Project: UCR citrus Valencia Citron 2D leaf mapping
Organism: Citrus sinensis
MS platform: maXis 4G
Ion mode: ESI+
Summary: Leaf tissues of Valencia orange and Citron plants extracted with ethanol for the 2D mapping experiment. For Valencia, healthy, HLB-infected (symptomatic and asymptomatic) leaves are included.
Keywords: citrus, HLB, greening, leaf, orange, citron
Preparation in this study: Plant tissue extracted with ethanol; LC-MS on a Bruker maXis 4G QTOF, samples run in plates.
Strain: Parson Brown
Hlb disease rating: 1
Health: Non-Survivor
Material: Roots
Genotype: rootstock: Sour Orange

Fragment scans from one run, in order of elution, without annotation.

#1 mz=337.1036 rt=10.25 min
94.923 | 87
130.990 | 54
186.023 | 79
215.870 | 71
239.126 | 51
253.071 | 56
275.132 | 113
279.243 | 79
298.958 | 107
308.237 | 59
309.858 | 54
316.237 | 48
317.786 | 65
318.867 | 48
335.190 | 93
335.229 | 51
337.104 | 999

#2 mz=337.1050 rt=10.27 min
81.051 | 71
119.088 | 50
130.998 | 62
147.114 | 74
149.018 | 56
157.090 | 62
168.009 | 77
185.012 | 77
188.994 | 41
212.207 | 47
251.054 | 56
270.869 | 41
272.911 | 92
277.217 | 53
281.080 | 83
293.145 | 41
300.980 | 33
308.918 | 74
310.890 | 44
312.921 | 41
324.170 | 41
326.145 | 41
333.088 | 77
337.104 | 999

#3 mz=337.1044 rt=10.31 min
132.965 | 108
177.045 | 136
200.000 | 60
214.873 | 92
223.063 | 92
239.226 | 92
258.859 | 104
268.869 | 168
270.903 | 92
302.879 | 152
320.885 | 140
332.214 | 76
332.883 | 48
334.854 | 92
335.207 | 104
337.103 | 999

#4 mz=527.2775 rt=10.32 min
90.978 | 26
119.084 | 66
161.138 | 51
177.055 | 35
189.054 | 62
191.069 | 23
215.067 | 21
265.084 | 21
268.106 | 20
279.216 | 21
347.205 | 30
365.134 | 123
366.139 | 23
368.861 | 25
414.812 | 21
425.208 | 308
426.209 | 60
427.223 | 40
440.853 | 25
443.241 | 26
446.459 | 23
464.718 | 21
470.236 | 20
493.786 | 26
498.308 | 26
507.188 | 27
524.080 | 21
527.275 | 999

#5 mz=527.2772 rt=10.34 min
96.089 | 28
119.085 | 43
147.017 | 21
154.131 | 30
161.134 | 86
162.145 | 30
176.085 | 21
187.040 | 20
189.055 | 45
203.074 | 20
225.037 | 20
229.088 | 20
244.047 | 24
248.112 | 20
267.103 | 26
269.115 | 21
299.082 | 29
311.857 | 28
365.139 | 187
366.072 | 26
392.261 | 24
425.204 | 196
426.213 | 100
427.206 | 26
456.260 | 25
482.803 | 22
524.834 | 27
527.278 | 999

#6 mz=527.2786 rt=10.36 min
89.062 | 80
107.082 | 90
161.131 | 145
169.100 | 62
205.091 | 65
217.087 | 161
260.914 | 77
268.103 | 65
283.088 | 71
296.891 | 65
344.873 | 71
350.862 | 77
362.718 | 77
365.132 | 139
367.134 | 77
370.194 | 74
371.141 | 68
388.831 | 93
398.794 | 90
425.144 | 80
425.207 | 204
426.213 | 130
427.197 | 127
457.992 | 71
482.980 | 71
505.147 | 74
514.814 | 71
527.272 | 999

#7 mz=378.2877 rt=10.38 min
95.085 | 57
112.028 | 53
130.999 | 35
149.014 | 34
218.156 | 26
223.048 | 106
225.148 | 30
245.161 | 24
246.159 | 29
249.250 | 24
254.165 | 57
267.229 | 26
267.273 | 162
268.259 | 39
313.146 | 27
321.784 | 39
324.222 | 25
335.095 | 30
341.243 | 68
341.307 | 125
342.238 | 30
342.310 | 55
343.309 | 30
345.765 | 30
359.247 | 215
359.286 | 36
359.319 | 57
378.291 | 999

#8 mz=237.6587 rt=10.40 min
81.068 | 145
83.085 | 47
95.084 | 169
97.099 | 47
100.992 | 87
113.135 | 145
123.113 | 177
131.002 | 208
137.131 | 83
149.010 | 480
150.015 | 106
150.083 | 102
167.021 | 405
203.951 | 79
217.145 | 330
221.096 | 79
221.223 | 134
225.999 | 51
226.117 | 157
226.147 | 999

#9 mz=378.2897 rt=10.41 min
81.069 | 30
85.104 | 33
96.087 | 34
111.043 | 29
112.027 | 134
121.031 | 37
131.006 | 33
149.013 | 39
172.012 | 28
204.004 | 33
217.140 | 32
222.922 | 32
223.049 | 48
245.159 | 87
260.213 | 33
267.272 | 56
268.257 | 29
292.145 | 39
309.234 | 28
323.219 | 34
341.235 | 215
341.300 | 201
342.240 | 41
352.819 | 33
359.245 | 256
359.321 | 55
360.255 | 63
378.286 | 999

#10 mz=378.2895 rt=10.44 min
96.093 | 281
97.101 | 223
119.087 | 252
121.027 | 407
122.032 | 252
127.986 | 310
137.134 | 252
224.048 | 213
227.055 | 223
243.139 | 262
245.158 | 340
252.844 | 223
267.275 | 407
271.093 | 252
275.084 | 213
288.871 | 310
313.145 | 213
325.215 | 301
329.360 | 378
341.241 | 407
345.138 | 233
352.797 | 204
355.316 | 271
355.899 | 252
359.252 | 999
360.252 | 262
376.072 | 213
378.295 | 882

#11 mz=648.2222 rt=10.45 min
115.053 | 23
267.053 | 37
272.049 | 44
283.132 | 22
284.062 | 51
285.047 | 31
296.327 | 22
309.111 | 49
310.099 | 132
311.130 | 154
325.090 | 22
338.103 | 307
339.104 | 59
340.118 | 223
341.118 | 59
342.127 | 25
369.230 | 24
369.263 | 23
376.775 | 25
404.177 | 22
491.269 | 25
514.755 | 23
607.081 | 25
624.264 | 23
624.814 | 22
644.596 | 22
646.294 | 24
648.227 | 999

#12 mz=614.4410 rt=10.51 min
121.026 | 82
142.097 | 75
157.105 | 72
163.096 | 85
163.112 | 166
173.127 | 75
213.134 | 137
232.099 | 78
250.169 | 72
255.184 | 127
271.200 | 78
295.248 | 114
309.186 | 72
327.131 | 75
331.223 | 72
382.285 | 78
401.060 | 78
405.211 | 85
412.806 | 101
414.778 | 85
479.849 | 75
481.741 | 82
530.318 | 82
565.253 | 85
568.456 | 72
572.499 | 104
588.866 | 91
614.440 | 999

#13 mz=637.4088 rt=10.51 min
107.047 | 72
135.120 | 136
161.134 | 72
220.927 | 69
229.085 | 141
244.104 | 72
324.809 | 75
341.058 | 72
364.284 | 69
413.168 | 72
477.861 | 69
480.809 | 95
505.763 | 72
509.735 | 69
529.633 | 81
534.795 | 95
556.790 | 87
572.781 | 78
577.387 | 245
578.408 | 95
581.864 | 87
582.521 | 92
594.505 | 87
597.321 | 75
600.940 | 72
619.427 | 72
635.401 | 78
637.406 | 999

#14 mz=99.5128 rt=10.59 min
88.003 | 293
96.011 | 104
97.010 | 999

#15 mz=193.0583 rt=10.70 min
124.090 | 333
125.110 | 282
125.961 | 384
129.066 | 179
136.086 | 218
139.992 | 218
146.031 | 256
147.117 | 231
148.066 | 371
150.947 | 346
151.939 | 269
152.093 | 448
152.931 | 154
152.947 | 231
153.002 | 295
163.012 | 371
163.068 | 295
165.068 | 359
167.947 | 448
170.040 | 269
172.987 | 538
179.045 | 705
183.085 | 295
184.053 | 397
188.989 | 333
191.082 | 320
193.056 | 999

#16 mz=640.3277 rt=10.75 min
121.016 | 57
150.057 | 103
159.114 | 22
161.132 | 42
163.144 | 44
166.049 | 442
167.055 | 36
175.040 | 49
187.038 | 60
203.070 | 267
204.072 | 55
234.110 | 24
235.116 | 36
245.082 | 71
328.185 | 129
346.100 | 24
396.204 | 44
396.254 | 367
397.256 | 90
411.075 | 24
412.013 | 24
452.756 | 24
472.204 | 27
572.972 | 23
605.441 | 26
638.300 | 30
638.358 | 26
640.329 | 999

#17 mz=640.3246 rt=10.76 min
121.026 | 139
150.055 | 34
163.149 | 30
166.049 | 463
175.039 | 34
187.047 | 28
188.042 | 44
203.071 | 214
204.072 | 21
234.107 | 22
279.061 | 24
283.257 | 21
328.193 | 58
329.173 | 23
379.253 | 27
396.204 | 26
396.256 | 350
397.257 | 39
441.310 | 21
475.116 | 22
526.978 | 25
548.833 | 21
593.303 | 24
595.016 | 26
637.367 | 26
638.272 | 29
638.367 | 27
640.326 | 999

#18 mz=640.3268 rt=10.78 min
129.092 | 107
150.060 | 206
165.137 | 107
166.049 | 848
186.971 | 88
189.103 | 110
203.065 | 404
205.120 | 95
243.072 | 136
286.845 | 88
299.279 | 92
299.960 | 132
311.199 | 88
319.223 | 84
334.946 | 99
362.254 | 95
396.257 | 294
399.303 | 95
415.240 | 129
421.212 | 121
432.982 | 92
475.241 | 99
529.791 | 180
546.603 | 84
555.793 | 114
604.862 | 114
631.764 | 121
640.329 | 999

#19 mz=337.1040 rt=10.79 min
122.031 | 48
145.028 | 39
159.047 | 81
170.160 | 53
190.902 | 70
239.861 | 62
252.905 | 67
262.834 | 39
270.860 | 67
273.852 | 50
295.155 | 59
297.321 | 67
302.147 | 59
311.846 | 45
311.874 | 64
315.142 | 109
315.853 | 48
321.320 | 45
333.191 | 81
335.183 | 39
335.229 | 70
337.103 | 999

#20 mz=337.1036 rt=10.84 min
85.065 | 131
200.925 | 75
213.058 | 98
249.108 | 51
264.913 | 112
272.882 | 98
293.835 | 79
308.040 | 154
308.177 | 145
308.859 | 75
311.858 | 84
314.885 | 61
319.298 | 65
334.831 | 98
337.106 | 999

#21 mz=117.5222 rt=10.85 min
94.943 | 999
108.963 | 363

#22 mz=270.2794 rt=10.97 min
84.068 | 653
84.083 | 367
97.089 | 612
138.967 | 367
156.986 | 530
159.051 | 999
224.908 | 387
228.230 | 449
251.066 | 367
252.266 | 571
253.194 | 408

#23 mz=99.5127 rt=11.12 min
74.938 | 198
88.006 | 500
89.950 | 155
97.008 | 999
98.012 | 284

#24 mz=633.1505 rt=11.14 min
223.065 | 25
225.043 | 8
226.040 | 12
227.041 | 13
283.039 | 9
286.007 | 11
287.009 | 19
288.009 | 8
297.083 | 10
298.082 | 7
299.067 | 8
299.076 | 9
301.064 | 20
355.067 | 11
356.075 | 13
357.066 | 25
358.067 | 15
361.032 | 20
371.103 | 34
372.103 | 38
373.098 | 41
374.100 | 18
375.081 | 9
445.120 | 7
446.134 | 8
447.122 | 16
448.110 | 11
633.150 | 999

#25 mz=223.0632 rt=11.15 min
138.967 | 274
139.984 | 354
150.155 | 403
156.980 | 451
164.082 | 483
165.089 | 290
177.955 | 467
181.975 | 354
183.129 | 548
195.052 | 354
196.981 | 306
200.067 | 532
200.977 | 999
206.077 | 387
213.037 | 419

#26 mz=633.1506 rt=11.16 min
146.031 | 11
219.888 | 11
224.061 | 17
225.050 | 12
227.027 | 13
229.089 | 13
268.979 | 11
285.030 | 14
286.006 | 13
287.004 | 16
299.087 | 13
301.063 | 15
310.106 | 17
355.068 | 18
356.074 | 19
357.065 | 24
358.078 | 11
361.018 | 14
371.099 | 23
372.105 | 46
373.100 | 60
373.134 | 12
374.102 | 19
375.105 | 13
447.119 | 26
449.125 | 14
620.781 | 11
633.149 | 999

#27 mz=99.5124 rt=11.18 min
74.938 | 216
78.999 | 193
97.009 | 999
98.006 | 159

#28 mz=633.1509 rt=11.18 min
87.048 | 76
147.066 | 82
179.089 | 82
190.905 | 89
252.162 | 108
272.143 | 79
300.063 | 92
311.887 | 120
331.125 | 70
338.111 | 105
355.071 | 165
371.099 | 111
373.100 | 168
380.828 | 79
447.120 | 79
459.252 | 73
494.834 | 159
504.732 | 73
548.623 | 86
568.889 | 86
589.247 | 120
589.275 | 124
590.283 | 95
614.400 | 86
615.521 | 76
631.422 | 73
631.511 | 89
633.158 | 999

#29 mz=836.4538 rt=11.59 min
121.028 | 117
129.074 | 47
155.085 | 60
161.135 | 49
166.051 | 253
173.095 | 123
189.055 | 53
199.111 | 59
239.151 | 47
243.094 | 45
267.107 | 59
269.120 | 336
270.116 | 76
313.276 | 112
329.199 | 71
347.123 | 100
361.047 | 51
396.254 | 559
397.258 | 150
419.020 | 47
441.206 | 223
573.489 | 110
575.503 | 999
576.503 | 304
577.497 | 64
766.517 | 46
779.942 | 49
798.453 | 50

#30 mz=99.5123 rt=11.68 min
76.935 | 156
88.006 | 671
88.504 | 562
97.008 | 999
97.512 | 195
99.512 | 937

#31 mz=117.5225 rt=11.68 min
76.933 | 999

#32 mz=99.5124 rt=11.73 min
88.002 | 494
96.985 | 242
97.011 | 999
97.083 | 172

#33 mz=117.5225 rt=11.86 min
76.934 | 999
115.948 | 428

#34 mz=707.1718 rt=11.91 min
87.044 | 35
129.904 | 18
145.083 | 20
176.036 | 18
207.028 | 23
223.064 | 39
224.069 | 20
225.041 | 44
227.046 | 22
286.994 | 19
298.086 | 26
299.063 | 35
343.010 | 16
355.070 | 74
356.066 | 16
357.064 | 38
361.049 | 32
367.820 | 19
371.102 | 21
373.105 | 80
431.080 | 31
578.519 | 21
598.589 | 16
618.594 | 18
688.949 | 20
704.466 | 27
704.956 | 18
707.168 | 999

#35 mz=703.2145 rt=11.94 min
135.005 | 116
149.040 | 197
201.033 | 105
223.058 | 500
225.047 | 177
262.262 | 136
285.008 | 209
297.079 | 154
298.087 | 157
299.062 | 226
300.057 | 154
315.100 | 107
355.070 | 459
356.073 | 299
359.030 | 436
360.031 | 221
361.023 | 160
371.102 | 999
372.106 | 116
373.101 | 151
400.245 | 102
428.703 | 107
429.089 | 224
445.121 | 569
446.125 | 183
467.388 | 134
521.139 | 163
703.220 | 145

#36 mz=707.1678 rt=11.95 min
97.101 | 32
118.096 | 32
146.970 | 33
183.041 | 43
223.064 | 37
228.904 | 33
276.269 | 99
286.003 | 39
298.094 | 33
299.063 | 58
322.937 | 35
332.827 | 36
355.069 | 45
361.003 | 39
370.798 | 33
371.103 | 47
394.757 | 33
403.960 | 45
431.074 | 40
542.770 | 37
577.523 | 108
578.524 | 56
587.619 | 36
608.152 | 43
694.019 | 45
698.184 | 53
705.465 | 37
707.172 | 999

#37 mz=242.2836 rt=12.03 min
94.038 | 145
107.967 | 107
115.960 | 121
131.048 | 233
132.994 | 58
159.045 | 121
161.059 | 78
165.070 | 141
170.072 | 141
174.064 | 141
184.884 | 233
185.039 | 141
187.039 | 63
189.000 | 131
189.054 | 795
189.874 | 102
190.057 | 165
198.068 | 112
200.138 | 112
212.083 | 121
215.071 | 78
218.891 | 155
238.879 | 97
242.286 | 999

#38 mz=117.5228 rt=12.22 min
75.927 | 456
94.942 | 369
112.954 | 999
113.024 | 673

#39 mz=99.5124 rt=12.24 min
88.005 | 316
97.010 | 999
97.104 | 79
98.006 | 350

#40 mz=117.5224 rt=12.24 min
76.933 | 999

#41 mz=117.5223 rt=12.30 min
75.937 | 592
92.951 | 999
94.944 | 851
95.013 | 962
112.953 | 592

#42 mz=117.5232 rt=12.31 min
94.943 | 999
112.946 | 758
115.960 | 586

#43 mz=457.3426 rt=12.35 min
98.988 | 228
120.965 | 136
140.069 | 89
164.119 | 79
176.144 | 86
184.890 | 69
191.027 | 83
215.064 | 79
226.963 | 109
233.089 | 129
234.084 | 126
242.846 | 69
243.172 | 76
261.227 | 106
268.821 | 76
274.120 | 83
293.067 | 69
325.059 | 73
345.208 | 152
365.055 | 89
390.763 | 69
399.198 | 96
400.866 | 93
415.290 | 93
420.772 | 73
432.748 | 119
433.320 | 76
457.348 | 999

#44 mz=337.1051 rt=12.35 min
117.094 | 92
234.140 | 67
272.067 | 55
288.776 | 97
297.104 | 55
321.137 | 88
325.095 | 92
329.904 | 105
337.102 | 999

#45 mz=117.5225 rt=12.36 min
76.933 | 562
85.942 | 999
88.003 | 874
108.023 | 718
115.961 | 562

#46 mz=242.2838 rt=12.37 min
85.105 | 306
131.048 | 435
161.968 | 484
162.906 | 355
173.060 | 725
175.038 | 258
176.979 | 403
180.935 | 580
182.893 | 435
189.056 | 419
196.967 | 258
198.964 | 290
199.037 | 322
199.219 | 403
201.051 | 999
201.910 | 338
202.058 | 806
203.070 | 741
215.068 | 322
218.023 | 419
219.028 | 274
224.203 | 500
231.039 | 258
233.897 | 355
238.875 | 403

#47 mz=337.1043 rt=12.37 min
82.944 | 51
83.086 | 109
133.085 | 36
166.915 | 36
200.856 | 60
202.100 | 85
209.111 | 87
235.126 | 66
239.127 | 57
254.976 | 39
268.867 | 109
293.785 | 48
298.982 | 103
319.074 | 33
321.246 | 57
337.100 | 999

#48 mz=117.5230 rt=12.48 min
76.936 | 999
94.943 | 491
98.950 | 328
99.084 | 328
112.953 | 278

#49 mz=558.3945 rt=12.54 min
105.068 | 93
107.091 | 58
121.026 | 285
121.097 | 48
122.059 | 48
133.964 | 42
150.058 | 93
151.056 | 42
158.962 | 44
163.148 | 218
166.050 | 562
185.890 | 55
189.090 | 45
191.163 | 52
226.950 | 44
229.052 | 63
234.108 | 56
302.822 | 64
328.192 | 85
342.752 | 69
344.764 | 68
352.772 | 53
396.203 | 61
396.252 | 999
397.255 | 201
461.389 | 55
484.769 | 45
558.393 | 242

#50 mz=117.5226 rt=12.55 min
75.923 | 999

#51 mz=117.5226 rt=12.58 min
96.013 | 999
